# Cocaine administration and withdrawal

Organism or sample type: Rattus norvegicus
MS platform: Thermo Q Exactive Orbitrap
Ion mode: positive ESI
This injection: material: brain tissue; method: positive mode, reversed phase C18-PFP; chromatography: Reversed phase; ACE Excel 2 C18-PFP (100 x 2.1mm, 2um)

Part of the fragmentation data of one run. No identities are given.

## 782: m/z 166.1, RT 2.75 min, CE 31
ms2 = [(120.1,100),(149.0,94),(138.1,37),(133.0,21),(137.1,11),(123.1,11),(134.0,9),(135.0,6),(147.1,5),(121.1,4)]

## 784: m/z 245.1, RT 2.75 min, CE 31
ms2 = [(227.1,100)]

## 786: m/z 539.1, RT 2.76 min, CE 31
ms2 = [(377.2,100)]

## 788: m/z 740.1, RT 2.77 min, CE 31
ms2 = [(644.6,100),(674.1,69),(681.6,51),(645.3,40),(675.0,39),(669.8,34),(687.4,29),(263.0,22),(235.2,20),(664.8,19)]

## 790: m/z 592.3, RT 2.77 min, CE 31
ms2 = [(483.9,100),(263.1,24),(235.2,23),(511.5,23),(426.2,16),(448.7,14),(513.0,12),(569.3,10),(449.5,10),(566.8,9)]

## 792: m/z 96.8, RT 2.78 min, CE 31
ms2 = [(79.1,100),(69.1,77),(55.1,62),(67.2,5),(97.0,3)]

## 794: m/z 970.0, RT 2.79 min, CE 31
ms2 = [(944.4,100),(943.6,59),(929.5,59),(930.1,49),(940.2,46),(947.6,35),(957.7,34),(937.1,34),(925.9,34),(959.5,30)]

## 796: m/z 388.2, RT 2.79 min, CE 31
ms2 = [(371.2,100)]

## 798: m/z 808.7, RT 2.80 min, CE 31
ms2 = [(786.8,100),(784.1,48),(775.0,42),(789.6,35),(794.8,35),(780.9,27),(783.4,25),(786.1,22),(798.2,22),(799.6,21)]

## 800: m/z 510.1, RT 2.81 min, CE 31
ms2 = [(458.8,100),(454.5,93),(177.1,25),(205.1,24),(333.2,15),(501.1,11),(449.3,7),(493.3,7),(496.3,6),(459.8,4)]

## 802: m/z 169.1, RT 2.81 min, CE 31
ms2 = [(151.1,100),(150.2,30)]

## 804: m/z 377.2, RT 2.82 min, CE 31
ms2 = [(243.1,100),(359.1,14),(244.2,12),(360.2,3)]

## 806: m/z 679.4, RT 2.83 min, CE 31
ms2 = [(605.6,100),(568.6,18),(667.6,17),(599.5,15),(611.3,12),(633.7,11),(549.8,8),(333.1,7),(562.4,5),(666.3,4)]

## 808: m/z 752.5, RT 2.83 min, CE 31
ms2 = [(739.1,100),(712.7,45),(705.1,45),(681.6,37),(660.7,35),(736.7,35),(732.3,33),(742.0,27),(668.6,26),(640.5,25)]

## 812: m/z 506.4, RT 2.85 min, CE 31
ms2 = [(451.0,100),(455.3,88),(177.2,29),(205.0,24),(333.1,19),(497.5,12),(488.9,4),(449.4,4),(456.5,4),(178.2,4)]

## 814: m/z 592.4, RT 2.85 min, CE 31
ms2 = [(559.4,100),(583.6,34),(579.4,33),(531.4,28),(245.1,19),(553.7,8),(563.3,8),(217.2,7),(416.2,6),(527.3,6)]

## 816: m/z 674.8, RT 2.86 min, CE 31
ms2 = [(600.6,100),(601.3,82),(663.1,37),(564.0,34),(595.0,24),(606.6,23),(543.0,19),(628.9,16),(333.2,11),(659.2,8)]

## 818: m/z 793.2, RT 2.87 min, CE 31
ms2 = [(739.9,100),(644.7,94),(755.3,61),(377.2,34),(756.1,29),(681.5,26),(736.7,21),(645.6,19),(476.2,19),(431.2,17)]

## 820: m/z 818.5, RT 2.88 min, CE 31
ms2 = [(768.5,100),(793.8,51),(644.7,49),(755.5,39),(681.6,20),(793.1,19),(559.1,17),(764.4,15),(763.6,13),(687.5,12)]

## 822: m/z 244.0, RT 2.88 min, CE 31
ms2 = [(198.0,100),(226.9,8),(199.0,3)]

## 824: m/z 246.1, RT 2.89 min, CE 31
ms2 = [(200.0,100),(199.2,12),(229.0,10),(201.1,7)]

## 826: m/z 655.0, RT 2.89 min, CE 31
ms2 = [(645.1,100),(644.5,71),(483.9,23),(511.7,13),(627.6,11),(614.9,11),(577.3,10),(630.3,10),(559.2,10),(201.1,9)]

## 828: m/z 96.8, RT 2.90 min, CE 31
ms2 = [(79.1,100),(69.1,78),(55.1,25),(67.2,7)]

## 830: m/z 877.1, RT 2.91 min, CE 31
ms2 = [(726.3,100),(792.0,70),(830.9,58),(693.3,56),(518.0,52),(694.0,32),(665.7,31),(832.7,28),(716.9,27),(840.9,25)]

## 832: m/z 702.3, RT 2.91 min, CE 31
ms2 = [(665.2,100),(666.2,69),(682.3,16),(683.9,15),(649.6,12),(644.5,10),(693.1,9),(600.1,9),(661.5,8),(518.0,7)]

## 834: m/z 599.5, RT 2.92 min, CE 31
ms2 = [(568.7,100),(590.6,31),(586.2,24),(538.5,21),(245.1,17),(217.1,8),(493.3,8),(563.2,8),(566.2,5),(533.9,5)]

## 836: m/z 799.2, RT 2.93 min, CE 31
ms2 = [(787.4,100),(717.6,77),(786.7,55),(754.5,35),(753.1,31),(760.3,30),(691.2,29),(711.4,27),(674.3,21),(764.1,19)]

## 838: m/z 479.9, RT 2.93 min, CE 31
ms2 = [(426.8,100),(346.3,76),(337.6,20),(458.8,16),(454.4,13),(268.2,10),(416.2,8),(245.1,7),(427.5,6),(469.3,6)]

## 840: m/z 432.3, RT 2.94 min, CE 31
ms2 = [(415.3,100)]

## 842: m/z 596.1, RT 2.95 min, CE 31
ms2 = [(564.1,100),(586.9,35),(582.6,34),(534.9,26),(563.3,22),(244.9,19),(488.6,11),(217.1,7),(557.8,7),(583.5,6)]
